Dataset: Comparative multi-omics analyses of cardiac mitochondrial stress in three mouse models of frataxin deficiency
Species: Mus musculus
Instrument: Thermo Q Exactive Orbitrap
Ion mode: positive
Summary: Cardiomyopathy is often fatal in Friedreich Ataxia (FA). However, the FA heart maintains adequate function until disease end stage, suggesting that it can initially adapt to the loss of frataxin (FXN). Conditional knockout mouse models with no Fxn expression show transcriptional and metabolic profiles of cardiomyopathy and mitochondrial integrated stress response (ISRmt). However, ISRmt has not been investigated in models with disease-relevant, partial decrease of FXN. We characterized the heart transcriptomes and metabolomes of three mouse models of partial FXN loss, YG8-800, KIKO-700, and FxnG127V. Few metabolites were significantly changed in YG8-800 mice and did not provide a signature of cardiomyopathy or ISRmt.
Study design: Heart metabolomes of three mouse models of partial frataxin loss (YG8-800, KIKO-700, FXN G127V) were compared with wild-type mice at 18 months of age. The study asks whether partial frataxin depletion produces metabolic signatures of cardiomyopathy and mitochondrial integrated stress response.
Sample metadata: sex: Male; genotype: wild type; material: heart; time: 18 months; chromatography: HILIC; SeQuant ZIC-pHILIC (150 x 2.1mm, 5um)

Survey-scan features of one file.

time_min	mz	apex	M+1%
9.52	114.111	2.7e4	-
9.54	247.004	1.0e5	-
9.54	179.995	5.9e4	-
9.54	154.086	4.9e4	-
9.54	191.082	3.2e4	-
9.54	114.070	3.1e4	-
9.54	210.113	2.8e4	-
9.54	146.092	2.8e4	-
9.54	80.948	2.5e4	-
9.57	262.982	1.5e5	-
9.57	180.978	6.5e4	-
9.57	238.987	3.6e4	-
9.57	177.087	3.3e4	-
9.57	198.168	3.1e4	-
9.59	183.044	3.2e5	-
9.59	225.030	8.1e4	-
9.59	126.022	8.0e4	-
9.59	288.192	4.8e4	-
9.59	344.985	3.1e4	-
9.59	303.044	2.9e4	-
9.59	209.052	2.6e4	-
9.61	88.076	2.5e5	-
9.61	128.953	1.4e5	-
9.61	206.102	6.1e4	-
9.61	227.007	5.9e4	-
9.61	162.076	4.7e4	-
9.61	223.009	4.0e4	-
9.61	420.332	3.9e4	-
9.61	172.116	3.2e4	-
9.61	210.018	2.8e4	-
9.63	106.083	3.5e4	-
9.63	138.022	2.7e4	-
9.65	197.059	3.4e5	-
9.65	254.081	2.9e5	8
9.65	264.133	7.7e4	-
9.65	219.041	6.9e4	-
9.65	290.160	4.3e4	-
9.65	416.374	2.7e4	-
9.67	148.097	1.0e5	-
9.67	188.035	4.2e4	-
